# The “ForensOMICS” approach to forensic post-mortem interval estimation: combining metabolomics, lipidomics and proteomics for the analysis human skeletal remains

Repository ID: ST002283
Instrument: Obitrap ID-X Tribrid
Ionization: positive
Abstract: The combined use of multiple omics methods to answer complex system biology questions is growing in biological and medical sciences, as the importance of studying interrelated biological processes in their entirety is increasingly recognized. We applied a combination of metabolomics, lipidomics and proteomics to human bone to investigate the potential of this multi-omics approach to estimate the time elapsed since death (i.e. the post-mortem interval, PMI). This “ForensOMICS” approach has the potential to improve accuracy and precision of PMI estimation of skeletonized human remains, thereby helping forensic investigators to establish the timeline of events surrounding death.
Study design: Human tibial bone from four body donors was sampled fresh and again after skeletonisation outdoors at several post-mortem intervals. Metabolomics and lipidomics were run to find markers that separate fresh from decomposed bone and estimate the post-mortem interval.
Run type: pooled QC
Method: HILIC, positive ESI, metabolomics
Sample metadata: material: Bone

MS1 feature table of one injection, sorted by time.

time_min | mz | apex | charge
0.04 | 553.7233 | 1.8e5 | -
0.04 | 621.8924 | 1.5e5 | -
0.04 | 708.5095 | 1.3e5 | 1
0.04 | 583.4080 | 1.2e5 | -
0.04 | 284.2057 | 8.1e4 | -
0.04 | 519.0408 | 7.4e4 | -
0.04 | 864.0360 | 6.1e4 | 2
0.13 | 173.4614 | 1.6e5 | -
0.13 | 646.9680 | 5.3e4 | -
0.17 | 844.0812 | 1.0e5 | -
0.17 | 564.0699 | 5.7e4 | -
0.17 | 640.7372 | 5.5e4 | -
0.17 | 651.7882 | 5.4e4 | -
0.17 | 661.4852 | 5.2e4 | -
0.23 | 636.7782 | 8.6e4 | -
0.23 | 627.1001 | 5.6e4 | -
0.26 | 583.0739 | 8.6e4 | -
0.30 | 173.4594 | 1.1e5 | -
0.31 | 608.0963 | 5.6e4 | -
0.40 | 173.4611 | 2.4e5 | -
0.40 | 643.9060 | 1.3e5 | -
0.40 | 688.4329 | 9.5e4 | -
0.40 | 611.3862 | 9.0e4 | -
0.58 | 173.4599 | 2.3e5 | -
0.58 | 665.7945 | 5.6e4 | -
0.77 | 597.7493 | 7.1e4 | -
0.78 | 708.5095 | 1.8e5 | 1
0.78 | 284.2058 | 8.1e4 | -
0.78 | 416.2847 | 7.0e4 | -
0.78 | 372.2587 | 6.2e4 | -
0.78 | 718.0222 | 5.3e4 | -
0.78 | 760.4597 | 5.2e4 | -
0.82 | 173.4590 | 9.5e4 | -
0.84 | 173.4614 | 2.3e5 | -
0.96 | 328.2319 | 7.5e4 | -
0.99 | 173.4601 | 1.9e5 | -
1.12 | 173.4624 | 1.6e5 | -
1.16 | 146.9798 | 2.0e5 | -
1.18 | 173.4593 | 1.6e5 | -
1.22 | 749.0355 | 1.4e5 | -
1.22 | 688.4328 | 8.6e4 | -
1.22 | 776.4838 | 6.5e4 | -
1.22 | 414.3206 | 5.6e4 | -
1.31 | 599.3780 | 2.0e5 | -
1.31 | 753.4690 | 1.7e5 | 2
1.31 | 622.1028 | 1.5e5 | -
1.31 | 581.7009 | 1.4e5 | -
1.31 | 858.0981 | 1.3e5 | -
1.31 | 549.0605 | 1.3e5 | -
1.31 | 483.8773 | 1.2e5 | -
1.31 | 524.7069 | 1.2e5 | -
1.31 | 489.3130 | 9.2e4 | -
1.31 | 888.1080 | 8.7e4 | -
1.31 | 819.5083 | 8.6e4 | 1
1.31 | 583.7428 | 8.6e4 | -
1.31 | 492.3759 | 6.9e4 | -
1.31 | 866.0959 | 6.8e4 | -
1.31 | 646.9684 | 6.7e4 | -
1.31 | 924.1365 | 6.4e4 | -
1.31 | 668.9813 | 6.2e4 | -
1.31 | 651.7880 | 6.1e4 | -
1.31 | 553.0190 | 6.1e4 | -
1.31 | 815.0747 | 6.0e4 | -
1.31 | 543.3389 | 5.5e4 | -
1.31 | 644.4073 | 5.5e4 | -
1.47 | 690.4926 | 2.3e5 | -
1.47 | 836.0846 | 1.9e5 | -
1.47 | 734.5191 | 1.7e5 | -
1.47 | 493.6492 | 1.7e5 | -
1.47 | 652.4095 | 1.7e5 | -
1.47 | 857.5953 | 1.7e5 | -
1.47 | 646.4669 | 1.4e5 | -
1.47 | 555.3515 | 1.4e5 | -
1.47 | 705.0099 | 1.2e5 | -
1.47 | 511.3259 | 1.1e5 | -
1.47 | 389.2570 | 1.1e5 | -
1.47 | 820.0097 | 1.0e5 | -
1.47 | 479.3082 | 1.0e5 | -
1.47 | 843.5799 | 1.0e5 | -
1.47 | 626.0611 | 9.9e4 | -
1.47 | 797.4951 | 9.5e4 | 1
1.47 | 964.7108 | 9.1e4 | -
1.47 | 371.2269 | 9.0e4 | -
1.47 | 901.6220 | 8.6e4 | 1
1.47 | 523.6681 | 8.3e4 | -
1.47 | 793.0622 | 8.2e4 | -
1.47 | 848.5116 | 8.1e4 | -
1.47 | 666.4205 | 7.6e4 | -
1.47 | 666.1287 | 6.8e4 | -
1.47 | 887.6063 | 6.8e4 | -
1.47 | 700.5550 | 6.7e4 | -
1.47 | 776.4836 | 6.7e4 | -
1.47 | 729.5898 | 6.5e4 | -
1.47 | 550.9187 | 5.9e4 | -
1.47 | 489.8147 | 5.7e4 | -
1.47 | 624.9555 | 5.6e4 | -
1.47 | 422.3831 | 5.6e4 | -
1.47 | 640.4017 | 5.5e4 | -
1.47 | 261.1301 | 5.4e4 | -
1.47 | 754.4732 | 5.1e4 | -
